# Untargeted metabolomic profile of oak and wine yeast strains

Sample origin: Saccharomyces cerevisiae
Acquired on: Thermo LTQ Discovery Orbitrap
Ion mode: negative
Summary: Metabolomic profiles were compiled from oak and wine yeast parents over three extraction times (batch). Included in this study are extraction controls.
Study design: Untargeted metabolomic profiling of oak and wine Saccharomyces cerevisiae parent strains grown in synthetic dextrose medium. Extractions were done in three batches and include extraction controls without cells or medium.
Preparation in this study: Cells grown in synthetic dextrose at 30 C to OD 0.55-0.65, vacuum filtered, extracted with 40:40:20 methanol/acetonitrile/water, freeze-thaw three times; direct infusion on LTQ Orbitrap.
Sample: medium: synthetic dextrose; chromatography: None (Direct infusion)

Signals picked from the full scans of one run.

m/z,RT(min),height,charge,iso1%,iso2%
96.960,0.17,1.1e7,-,-,-
194.928,0.17,2.1e6,-,-,-
232.883,0.17,1.8e6,-,-,-
227.202,0.17,1.4e6,1,14,-
216.909,0.17,6.6e5,-,-,-
98.956,0.17,5.4e5,-,-,-
655.450,0.17,3.3e5,-,-,-
655.406,0.17,3.2e5,-,-,-
330.851,0.17,2.6e5,-,-,-
311.168,0.17,2.3e5,-,-,-
59.014,0.17,2.1e5,-,-,-
196.923,0.17,1.7e5,-,-,-
143.035,0.17,1.3e5,-,-,-
98.965,0.17,1.0e5,-,-,-
163.917,0.17,1.0e5,-,-,-
87.009,0.17,1.0e5,-,-,-
102.056,0.17,8.5e4,-,-,-
163.878,0.17,7.0e4,-,-,-
163.856,0.17,6.7e4,-,-,-
339.200,0.17,6.7e4,-,-,-
163.850,0.17,5.4e4,-,-,-
504.729,0.17,5.3e4,-,-,-
163.812,0.17,4.9e4,-,-,-
199.043,0.17,4.6e4,-,-,-
428.818,0.17,4.3e4,-,-,-
332.847,0.17,3.9e4,-,-,-
195.927,0.17,3.3e4,-,-,-
321.163,0.17,2.9e4,-,-,-
368.807,0.18,3.1e5,-,-,-
655.200,0.18,3.0e5,3,143,-
655.303,0.18,2.7e5,-,-,-
655.083,0.18,2.1e5,2,129,-
466.773,0.18,7.9e4,-,-,-
72.813,0.18,6.1e4,-,-,-
72.802,0.18,6.0e4,-,-,-
370.803,0.18,6.0e4,-,-,-
72.806,0.18,5.3e4,-,-,-
163.824,0.18,5.2e4,-,-,-
72.817,0.18,5.0e4,-,-,-
196.932,0.18,4.5e4,-,-,-
700.126,0.18,4.0e4,-,-,-
72.814,0.18,3.7e4,-,-,-
233.883,0.18,3.6e4,-,-,-
655.253,0.18,2.4e5,3,110,-
206.937,0.18,8.9e4,-,-,-
163.794,0.18,7.0e4,-,-,-
163.846,0.18,6.5e4,-,-,-
72.859,0.18,6.0e4,-,-,-
163.871,0.18,5.0e4,-,-,-
72.811,0.18,4.8e4,-,-,-
83.014,0.18,4.4e4,-,-,-
488.755,0.18,4.0e4,-,-,-
655.498,0.19,3.3e5,-,-,-
78.959,0.19,1.5e5,-,-,-
72.799,0.19,7.9e4,-,-,-
679.484,0.19,6.8e4,-,-,-
654.705,0.19,5.9e4,-,-,-
72.803,0.19,5.6e4,-,-,-
180.060,0.19,3.8e4,-,-,-
118.051,0.19,3.7e4,-,-,-
72.809,0.19,3.4e4,-,-,-
194.937,0.20,6.6e5,-,-,-
145.062,0.20,3.0e5,-,-,-
71.014,0.20,2.5e5,-,-,-
655.905,0.20,2.4e5,-,-,-
314.979,0.20,2.0e5,-,-,-
224.948,0.20,1.4e5,-,-,-
234.878,0.20,1.1e5,-,-,-
254.958,0.20,9.3e4,-,-,-
270.839,0.20,9.1e4,-,-,-
163.867,0.20,8.2e4,-,-,-
163.890,0.20,7.4e4,-,-,-
299.006,0.20,5.6e4,-,-,-
272.055,0.20,5.0e4,-,-,-
278.036,0.20,4.6e4,-,-,-
330.870,0.20,4.3e4,-,-,-
280.985,0.20,3.4e4,-,-,-
241.217,0.20,3.3e4,-,-,-
656.111,0.21,1.6e5,-,-,-
216.919,0.21,1.3e5,-,-,-
131.083,0.21,1.2e5,-,-,-
131.035,0.21,5.8e4,-,-,-
116.072,0.21,5.0e4,-,-,-
785.744,0.21,4.5e4,-,-,-
164.038,0.21,4.2e4,-,-,-
96.960,0.22,7.2e6,-,-,-
179.056,0.22,6.4e5,-,-,-
277.023,0.22,5.3e5,-,-,-
232.893,0.22,4.4e5,-,-,-
655.929,0.22,3.5e5,-,-,-
495.042,0.22,2.5e5,1,17,-
163.988,0.22,7.8e4,-,-,-
164.005,0.22,7.8e4,-,-,-
164.011,0.22,6.5e4,-,-,-
72.887,0.22,6.3e4,-,-,-
72.875,0.22,6.0e4,-,-,-
88.041,0.22,4.3e4,-,-,-
149.046,0.22,3.6e4,-,-,-
412.965,0.22,3.2e4,-,-,-
190.963,0.22,2.8e4,-,-,-
114.028,0.22,2.7e4,-,-,-
655.698,0.22,2.0e5,-,-,-
450.902,0.22,1.2e5,-,-,-
134.916,0.22,1.1e5,-,-,-
163.966,0.22,8.9e4,-,-,-
164.014,0.22,8.9e4,-,-,-
163.941,0.22,7.6e4,-,-,-
72.893,0.22,7.1e4,-,-,-
164.024,0.22,4.6e4,-,-,-
118.942,0.22,3.0e4,-,-,-
655.996,0.23,3.1e5,-,-,-
655.774,0.23,2.5e5,-,-,-
326.588,0.23,2.0e5,-,-,-
195.668,0.23,6.1e4,-,-,-
280.994,0.23,3.0e4,-,-,-
81.650,0.23,2.9e4,-,-,-
277.033,0.24,7.2e5,-,-,-
655.649,0.24,4.7e5,-,-,-
655.738,0.24,3.4e5,-,-,-
146.046,0.24,2.5e5,-,-,-
174.089,0.24,1.3e5,-,-,-
194.947,0.24,1.2e5,-,-,-
325.125,0.24,1.0e5,-,-,-
232.902,0.24,8.7e4,-,-,-
72.844,0.24,6.5e4,-,-,-
434.929,0.24,6.3e4,-,-,-
184.002,0.24,4.9e4,-,-,-
354.152,0.24,4.9e4,-,-,-
270.849,0.24,4.3e4,-,-,-
655.151,0.24,4.2e4,-,-,-
254.875,0.24,2.2e4,-,-,-
655.939,0.25,4.5e5,-,-,-
359.119,0.25,2.3e5,-,-,-
656.207,0.25,1.8e5,-,-,-
326.613,0.25,1.1e5,-,-,-
163.993,0.25,1.0e5,-,-,-
326.624,0.25,8.6e4,-,-,-
352.935,0.25,4.8e4,-,-,-
656.426,0.25,4.6e4,-,-,-
656.014,0.26,3.2e5,-,-,-
168.991,0.26,9.6e4,-,-,-
314.988,0.26,8.8e4,-,-,-
679.469,0.26,5.8e4,-,-,-
195.673,0.26,5.5e4,-,-,-
72.827,0.26,5.3e4,-,-,-
72.825,0.26,5.2e4,-,-,-
254.967,0.26,4.4e4,-,-,-
130.087,0.26,4.2e4,-,-,-
72.907,0.26,3.5e4,-,-,-
72.912,0.26,3.4e4,-,-,-
224.957,0.26,3.0e4,-,-,-
244.892,0.26,2.7e4,-,-,-
655.913,0.26,4.3e5,-,-,-
326.604,0.26,2.0e5,-,-,-
163.997,0.26,1.1e5,-,-,-
156.991,0.26,1.0e5,-,-,-
397.075,0.26,6.7e4,-,-,-
164.027,0.26,6.1e4,-,-,-
308.198,0.26,3.4e4,-,-,-
656.098,0.27,5.0e5,-,-,-
656.177,0.27,3.3e5,-,-,-
656.254,0.27,1.4e5,-,-,-
656.342,0.27,1.3e5,-,-,-
164.029,0.27,8.7e4,-,-,-
72.897,0.27,7.2e4,-,-,-
164.044,0.27,6.3e4,-,-,-
337.205,0.27,4.6e4,-,-,-
655.474,0.28,5.1e5,-,-,-
655.799,0.28,3.3e5,-,-,-
655.388,0.28,2.1e5,-,-,-
655.267,0.28,1.5e5,-,-,-
72.830,0.28,7.6e4,-,-,-
163.873,0.28,7.5e4,-,-,-
72.820,0.28,4.5e4,-,-,-
72.822,0.28,4.2e4,-,-,-
419.475,0.28,3.8e4,-,-,-
655.542,0.29,4.0e5,-,-,-
655.401,0.29,3.1e5,-,-,-
655.576,0.29,3.0e5,-,-,-
655.119,0.29,7.8e4,-,-,-
217.012,0.29,7.0e4,-,-,-
163.834,0.29,4.7e4,-,-,-
367.105,0.30,4.4e5,1,17,-
655.885,0.30,3.1e5,-,-,-
326.571,0.30,1.2e5,-,-,-
366.109,0.30,1.0e5,-,-,-
163.912,0.30,9.8e4,-,-,-
72.835,0.30,5.1e4,-,-,-
164.040,0.30,4.8e4,-,-,-
655.010,0.30,4.7e4,-,-,-
247.063,0.30,4.3e4,-,-,-
72.925,0.30,2.7e4,-,-,-
163.962,0.30,7.5e4,-,-,-
163.920,0.30,7.2e4,-,-,-
163.951,0.30,6.0e4,-,-,-
655.650,0.31,5.2e5,-,-,-
655.184,0.31,8.6e4,-,-,-
72.858,0.31,7.7e4,-,-,-
187.042,0.31,3.2e4,-,-,-
183.018,0.31,2.8e4,-,-,-
656.073,0.32,2.8e5,-,-,-
655.367,0.32,1.2e5,-,-,-
164.019,0.32,7.3e4,-,-,-
72.901,0.32,7.1e4,-,-,-
486.196,0.32,4.2e4,-,-,-
141.017,0.32,3.0e4,-,-,-
81.646,0.32,2.6e4,-,-,-
163.954,0.33,1.2e5,-,-,-
72.861,0.33,9.9e4,-,-,-
158.970,0.33,7.0e4,-,-,-
72.874,0.33,6.5e4,-,-,-
307.084,0.33,4.1e4,-,-,-
655.988,0.34,3.3e5,-,-,-
655.719,0.34,2.4e5,3,100,-
115.017,0.34,8.6e4,-,-,-
163.882,0.34,7.6e4,-,-,-
195.669,0.34,6.3e4,-,-,-
656.451,0.34,5.6e4,-,-,-
656.157,0.35,2.6e5,-,-,-
656.226,0.35,1.9e5,-,-,-
656.328,0.35,1.9e5,-,-,-
164.011,0.35,8.8e4,-,-,-
163.968,0.35,8.6e4,-,-,-
163.973,0.35,7.5e4,-,-,-
164.055,0.35,5.5e4,-,-,-
72.900,0.35,5.0e4,-,-,-
272.838,0.35,4.8e4,-,-,-
655.749,0.35,4.1e5,-,-,-
655.497,0.35,3.6e5,-,-,-
72.832,0.35,6.3e4,-,-,-
163.942,0.36,9.3e4,-,-,-
163.883,0.36,7.8e4,-,-,-
656.659,0.36,4.0e4,-,-,-
164.046,0.36,3.5e4,-,-,-
419.503,0.36,2.3e4,-,-,-
655.437,0.37,2.5e5,-,-,-
236.861,0.37,1.3e5,-,-,-
220.887,0.37,9.8e4,-,-,-
72.844,0.37,7.6e4,-,-,-
163.866,0.37,5.2e4,-,-,-
72.825,0.37,4.3e4,-,-,-
72.818,0.37,3.9e4,-,-,-
81.650,0.37,3.3e4,-,-,-
655.697,0.38,3.2e5,-,-,-
72.868,0.38,9.5e4,-,-,-
198.905,0.38,9.1e4,-,-,-
195.671,0.38,6.4e4,-,-,-
655.563,0.39,5.0e5,-,-,-
655.661,0.39,3.6e5,-,-,-
655.629,0.39,3.0e5,-,-,-
163.932,0.39,8.3e4,-,-,-
72.832,0.39,7.8e4,-,-,-
163.863,0.39,7.7e4,-,-,-
72.850,0.39,6.7e4,-,-,-
160.949,0.39,5.4e4,-,-,-
655.819,0.39,4.2e5,-,-,-
163.942,0.39,1.3e5,-,-,-
157.064,0.39,1.0e5,-,-,-
656.189,0.39,9.7e4,-,-,-
72.854,0.39,6.9e4,-,-,-
196.962,0.39,4.5e4,-,-,-
236.056,0.39,4.0e4,-,-,-
104.044,0.39,2.7e4,-,-,-
655.479,0.40,1.6e5,-,-,-
159.007,0.40,9.0e4,-,-,-
163.872,0.40,8.1e4,-,-,-
72.812,0.40,3.2e4,-,-,-
163.896,0.41,1.1e5,-,-,-
163.843,0.41,4.9e4,-,-,-
81.647,0.41,2.8e4,-,-,-
655.504,0.42,3.3e5,3,79,-
655.729,0.42,2.6e5,-,-,-
72.843,0.42,8.4e4,-,-,-
99.043,0.42,3.0e4,-,-,-
72.805,0.42,2.3e4,-,-,-
655.688,0.43,5.0e5,-,-,-
163.905,0.43,8.8e4,-,-,-
163.891,0.43,8.6e4,-,-,-
93.035,0.43,3.3e4,-,-,-
656.112,0.43,1.5e5,-,-,-
163.923,0.43,9.6e4,-,-,-
72.839,0.43,5.2e4,-,-,-
204.913,0.43,4.7e4,-,-,-
182.931,0.43,4.0e4,-,-,-
326.581,0.44,2.0e5,-,-,-
163.926,0.44,1.2e5,-,-,-
163.908,0.44,1.1e5,-,-,-
326.559,0.44,5.8e4,-,-,-
655.976,0.45,4.1e5,-,-,-
655.808,0.45,3.2e5,-,-,-
656.044,0.45,1.9e5,-,-,-
72.886,0.45,7.6e4,-,-,-
72.909,0.45,4.4e4,-,-,-
655.066,0.45,4.2e4,-,-,-
72.878,0.46,8.5e4,-,-,-
163.918,0.46,6.8e4,-,-,-
656.530,0.46,3.9e4,-,-,-
656.061,0.47,5.2e5,-,-,-
655.880,0.47,3.5e5,-,-,-
655.924,0.47,2.7e5,-,-,-
164.041,0.47,9.9e4,-,-,-
164.017,0.47,9.6e4,-,-,-
72.916,0.47,5.7e4,-,-,-
72.897,0.47,5.5e4,-,-,-
656.127,0.47,3.9e5,-,-,-
655.951,0.47,3.0e5,-,-,-
656.085,0.47,2.2e5,-,-,-
163.979,0.47,1.0e5,-,-,-
72.898,0.47,5.4e4,-,-,-
72.894,0.47,4.2e4,-,-,-
164.054,0.47,4.0e4,-,-,-
72.903,0.47,3.9e4,-,-,-
72.924,0.47,2.7e4,-,-,-
656.194,0.48,5.4e5,-,-,-
326.594,0.48,1.6e5,-,-,-
72.910,0.48,8.9e4,-,-,-
164.031,0.48,8.3e4,-,-,-
72.903,0.48,7.7e4,-,-,-
72.907,0.48,6.2e4,-,-,-
164.082,0.48,4.4e4,-,-,-
72.901,0.48,4.2e4,-,-,-
196.487,0.48,2.6e4,-,-,-
163.961,0.49,8.4e4,-,-,-
164.012,0.49,8.3e4,-,-,-
163.905,0.50,8.4e4,-,-,-
72.814,0.50,6.4e4,-,-,-
655.577,0.51,3.6e5,-,-,-
655.331,0.51,2.5e5,-,-,-
163.899,0.51,1.1e5,-,-,-
163.910,0.51,7.6e4,-,-,-
163.819,0.51,6.0e4,-,-,-
655.172,0.51,1.4e5,-,-,-
419.479,0.51,3.7e4,-,-,-
94.981,0.51,3.6e4,-,-,-
163.913,0.52,6.2e4,-,-,-
679.484,0.52,5.5e4,-,-,-
326.619,0.52,4.8e4,-,-,-
655.915,0.53,4.7e5,-,-,-
785.748,0.53,5.5e4,-,-,-
381.232,0.53,2.2e4,-,-,-
326.602,0.54,1.9e5,-,-,-
164.007,0.54,1.1e5,-,-,-
163.997,0.54,1.0e5,-,-,-
163.933,0.54,8.4e4,-,-,-
72.891,0.54,7.1e4,-,-,-
72.880,0.54,5.7e4,-,-,-
486.197,0.54,5.1e4,-,-,-
163.971,0.55,7.6e4,-,-,-
72.913,0.55,5.3e4,-,-,-
72.904,0.55,5.1e4,-,-,-
326.558,0.55,4.1e4,-,-,-
656.293,0.55,1.2e5,-,-,-
72.887,0.55,6.2e4,-,-,-
72.900,0.55,6.2e4,-,-,-
164.030,0.55,5.2e4,-,-,-
164.044,0.55,4.2e4,-,-,-
656.580,0.55,3.5e4,-,-,-
72.908,0.55,3.1e4,-,-,-
326.589,0.56,2.1e5,-,-,-
72.895,0.56,6.8e4,-,-,-
326.573,0.56,5.3e4,-,-,-
700.124,0.57,4.3e4,-,-,-
655.952,0.58,5.3e5,-,-,-
656.203,0.58,1.6e5,-,-,-
163.989,0.58,9.2e4,-,-,-
656.423,0.58,5.9e4,-,-,-
164.009,0.58,5.2e4,-,-,-
72.897,0.58,4.2e4,-,-,-
72.903,0.58,3.6e4,-,-,-
164.099,0.58,3.1e4,-,-,-
72.907,0.59,7.4e4,-,-,-
72.890,0.59,7.4e4,-,-,-
164.068,0.59,5.5e4,-,-,-
72.901,0.59,5.1e4,-,-,-
72.912,0.59,5.0e4,-,-,-
655.322,0.59,1.7e5,-,-,-
163.894,0.59,1.0e5,-,-,-
655.264,0.59,8.9e4,-,-,-
163.851,0.59,6.3e4,-,-,-
119.108,0.59,4.9e4,-,-,-
216.124,0.59,3.9e4,-,-,-
656.118,0.60,1.5e5,-,-,-
163.943,0.60,9.3e4,-,-,-
308.198,0.60,3.7e4,-,-,-
655.614,0.62,3.8e5,-,-,-
72.859,0.62,1.1e5,-,-,-
195.671,0.62,5.9e4,-,-,-
655.497,0.63,4.2e5,-,-,-
655.562,0.63,3.6e5,-,-,-
326.603,0.63,2.1e5,-,-,-
163.890,0.63,8.7e4,-,-,-
163.882,0.63,8.7e4,-,-,-
163.873,0.63,7.4e4,-,-,-
72.826,0.63,5.4e4,-,-,-
72.822,0.63,5.1e4,-,-,-
326.634,0.63,3.2e4,-,-,-
655.533,0.64,3.0e5,-,-,-
655.414,0.64,2.6e5,-,-,-
655.338,0.64,2.0e5,-,-,-
163.868,0.64,9.9e4,-,-,-
